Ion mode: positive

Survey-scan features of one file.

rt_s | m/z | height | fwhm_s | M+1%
535 | 267.125 | 2.0e2 | 16 | -
535 | 466.227 | 1.9e2 | 8 | 30
535 | 405.212 | 1.7e2 | 4 | 19
535 | 388.186 | 6.8e2 | 19 | 21
535 | 404.209 | 6.0e2 | 9 | 31
535 | 418.226 | 3.4e2 | 36 | -
556 | 675.276 | 2.2e2 | 11 | -
600 | 346.298 | 1.5e2 | 31 | -
737 | 484.390 | 1.6e2 | 39 | 30
769 | 149.025 | 1.7e2 | 33 | -
845 | 614.493 | 1.4e2 | 42 | -
849 | 570.464 | 1.4e2 | 30 | 36
854 | 182.968 | 1.4e2 | 18 | -
868 | 182.968 | 1.5e2 | 13 | -
873 | 655.285 | 2.1e2 | 14 | 45
878 | 638.315 | 3.1e2 | 10 | -
883 | 637.313 | 8.2e2 | 10 | -
883 | 654.340 | 2.2e2 | 10 | 47
885 | 256.265 | 3.3e2 | 16 | -
896 | 282.276 | 1.1e3 | 15 | -
898 | 283.285 | 3.3e2 | 15 | -
906 | 624.287 | 1.4e2 | 8 | -
909 | 621.275 | 4.8e3 | 10 | 40
909 | 677.201 | 1.4e2 | 8 | -
909 | 620.268 | 2.0e3 | 11 | -
909 | 1241.554 | 2.5e2 | 9 | 73
910 | 112.017 | 5.3e2 | 57 | -
911 | 111.017 | 9.0e2 | 117 | -
911 | 139.990 | 3.4e2 | 52 | -
912 | 186.984 | 1.6e2 | 10 | -
912 | 440.367 | 1.4e2 | 11 | -
915 | 670.303 | 3.2e2 | 9 | -
916 | 111.523 | 1.9e2 | 48 | -
916 | 143.963 | 1.6e2 | 61 | -
917 | 669.299 | 7.5e2 | 8 | -
917 | 223.991 | 1.5e2 | 61 | -
917 | 184.988 | 2.8e2 | 86 | -
918 | 668.288 | 2.6e2 | 4 | -
919 | 186.980 | 1.5e2 | 47 | -
919 | 668.294 | 2.8e2 | 9 | -
920 | 593.283 | 4.5e2 | 5 | -
920 | 494.474 | 1.6e2 | 61 | -
920 | 570.471 | 1.4e2 | 8 | -
921 | 371.105 | 1.7e2 | 7 | -
921 | 536.519 | 1.4e2 | 5 | -
922 | 182.975 | 2.6e2 | 67 | -
922 | 100.510 | 3.4e2 | 42 | -
924 | 594.287 | 1.9e2 | 9 | -
924 | 528.425 | 1.4e2 | 27 | -
925 | 496.484 | 1.6e2 | 10 | -
927 | 110.020 | 2.0e2 | 64 | -
929 | 520.490 | 1.6e2 | 46 | -
930 | 496.478 | 1.8e2 | 5 | -
930 | 506.473 | 1.4e2 | 54 | -
931 | 508.490 | 1.8e2 | 71 | -
932 | 141.962 | 3.1e2 | 74 | -
932 | 510.502 | 1.7e2 | 23 | -
933 | 140.998 | 1.4e2 | 66 | -
934 | 564.552 | 1.5e2 | 13 | -
936 | 562.537 | 1.6e2 | 8 | -
938 | 614.510 | 1.5e2 | 10 | -
939 | 570.475 | 1.6e2 | 19 | 53
940 | 510.503 | 1.8e2 | 37 | -
940 | 454.382 | 1.5e2 | 7 | -
941 | 576.553 | 1.4e2 | 15 | 45
941 | 338.346 | 1.4e2 | 10 | -
943 | 564.552 | 1.7e2 | 4 | -
943 | 566.564 | 1.4e2 | 23 | -
943 | 669.298 | 1.1e3 | 7 | 40
944 | 668.293 | 3.9e2 | 7 | -
945 | 534.505 | 1.8e2 | 71 | -
945 | 536.521 | 2.0e2 | 80 | -
946 | 548.519 | 1.7e2 | 48 | -
947 | 454.396 | 1.5e2 | 5 | -
948 | 482.442 | 2.2e2 | 4 | -
948 | 496.485 | 1.5e2 | 3 | -
948 | 484.390 | 2.0e2 | 42 | -
948 | 540.551 | 1.4e2 | 60 | -
949 | 522.506 | 2.1e2 | 53 | -
950 | 564.555 | 2.1e2 | 12 | -
951 | 524.520 | 1.9e2 | 54 | 55
952 | 538.535 | 2.0e2 | 73 | -
952 | 397.214 | 1.4e2 | 8 | 39
952 | 408.933 | 1.6e2 | 9 | -
953 | 526.435 | 1.5e2 | 33 | -
954 | 566.564 | 2.0e2 | 13 | -
954 | 614.495 | 1.7e2 | 3 | -
954 | 562.537 | 1.8e2 | 59 | -
954 | 554.562 | 1.4e2 | 6 | -
956 | 572.468 | 2.1e2 | 8 | -
956 | 576.553 | 1.8e2 | 29 | -
957 | 440.367 | 2.0e2 | 23 | -
957 | 552.552 | 1.9e2 | 56 | 47
957 | 550.535 | 2.0e2 | 100 | -
957 | 592.585 | 1.6e2 | 18 | -
957 | 494.469 | 1.4e2 | 20 | -
958 | 590.568 | 1.6e2 | 37 | -
959 | 284.295 | 7.3e2 | 8 | 24
959 | 526.435 | 1.6e2 | 6 | -
961 | 574.536 | 1.4e2 | 59 | -
